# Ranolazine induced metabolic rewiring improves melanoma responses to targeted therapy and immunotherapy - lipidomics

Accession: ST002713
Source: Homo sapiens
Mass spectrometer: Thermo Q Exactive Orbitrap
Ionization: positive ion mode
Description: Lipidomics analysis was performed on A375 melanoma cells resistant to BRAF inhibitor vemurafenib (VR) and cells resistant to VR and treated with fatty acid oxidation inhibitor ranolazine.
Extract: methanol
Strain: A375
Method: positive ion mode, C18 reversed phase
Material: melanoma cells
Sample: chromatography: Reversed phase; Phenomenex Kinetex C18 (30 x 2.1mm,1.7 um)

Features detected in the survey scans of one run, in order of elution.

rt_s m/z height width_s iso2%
157 575.356 7.2e4 49 -
157 429.260 5.7e4 18 -
158 427.378 8.1e4 13 -
158 501.318 7.6e4 48 -
159 505.400 2.6e5 8 -
159 688.492 1.5e5 8 -
159 707.457 1.5e5 6 -
159 688.526 1.2e5 9 -
159 847.654 1.2e5 11 -
159 665.619 1.0e5 8 -
159 549.339 1.0e5 52 -
159 443.276 6.2e4 56 -
161 632.570 2.4e5 8 -
161 891.592 2.3e5 6 -
162 1440.894 2.5e5 5 -
162 1483.935 2.3e5 6 -
162 835.653 2.2e5 10 -
162 714.506 2.0e5 10 -
162 589.461 1.5e5 5 -
162 225.149 6.2e4 64 -
163 1462.078 2.8e5 5 -
163 236.241 2.6e5 5 -
163 923.685 2.4e5 6 -
163 183.136 2.3e5 6 -
163 828.622 2.2e5 6 -
163 679.449 2.0e5 5 -
163 828.549 2.0e5 5 -
163 711.493 1.8e5 6 -
163 462.146 1.5e5 10 -
163 937.699 1.2e5 6 -
163 193.123 1.2e5 74 -
163 141.091 9.4e4 65 -
163 139.123 8.8e4 49 -
163 934.632 8.3e4 8 -
163 139.112 8.0e4 73 -
163 619.565 8.0e4 9 -
163 274.092 7.9e4 8 -
164 682.561 3.1e5 5 -
164 1452.099 2.9e5 5 54
164 899.683 2.7e5 6 -
164 796.524 2.2e5 5 -
164 752.521 1.9e5 9 -
164 861.668 1.8e5 10 -
164 189.640 1.7e5 6 -
164 649.402 1.5e5 10 -
164 910.631 1.1e5 11 -
166 831.572 2.8e5 10 -
166 633.581 2.3e5 5 -
166 858.598 1.9e5 9 -
166 913.699 1.5e5 6 -
166 297.170 6.6e4 14 -
167 925.699 2.8e5 5 -
167 915.715 2.7e5 5 -
167 844.606 2.4e5 5 -
167 575.503 2.0e5 6 -
167 1251.831 1.6e5 6 -
167 726.587 1.2e5 7 -
167 951.714 1.1e5 5 -
167 214.144 6.5e4 13 -
168 1486.953 2.3e5 4 -
168 835.688 1.6e5 9 -
168 854.636 1.5e5 6 -
168 1474.072 1.4e5 9 -
168 536.504 1.3e5 6 -
168 698.511 1.2e5 6 -
169 625.518 1.8e5 10 -
169 624.236 1.2e5 26 -
171 736.527 2.9e5 7 -
171 190.394 2.1e5 5 -
171 583.509 1.4e5 9 -
171 220.674 1.2e5 7 -
172 787.542 3.1e5 9 -
172 196.648 2.5e5 9 -
172 824.557 2.4e5 9 -
172 1487.118 2.1e5 10 -
172 761.158 1.4e5 9 -
172 196.898 1.3e5 6 -
172 177.127 8.0e4 12 -
173 763.543 2.5e5 7 -
173 1476.093 2.4e5 15 -
173 745.625 1.9e5 5 -
173 828.659 1.3e5 6 -
173 1458.079 1.2e5 6 -
174 596.573 2.5e5 9 -
174 1468.063 2.2e5 7 -
174 651.533 1.7e5 10 -
174 849.617 1.2e5 10 -
174 849.705 8.0e4 7 -
175 863.719 2.4e5 6 -
175 762.537 2.2e5 12 -
175 859.670 1.8e5 7 -
175 580.603 7.6e4 6 -
177 830.675 2.9e5 10 -
177 364.261 2.5e5 11 -
177 561.524 2.1e5 9 -
177 852.654 2.0e5 12 -
177 970.717 2.0e5 9 -
177 760.797 1.0e5 7 -
178 540.536 3.0e5 5 -
178 919.747 2.8e5 9 -
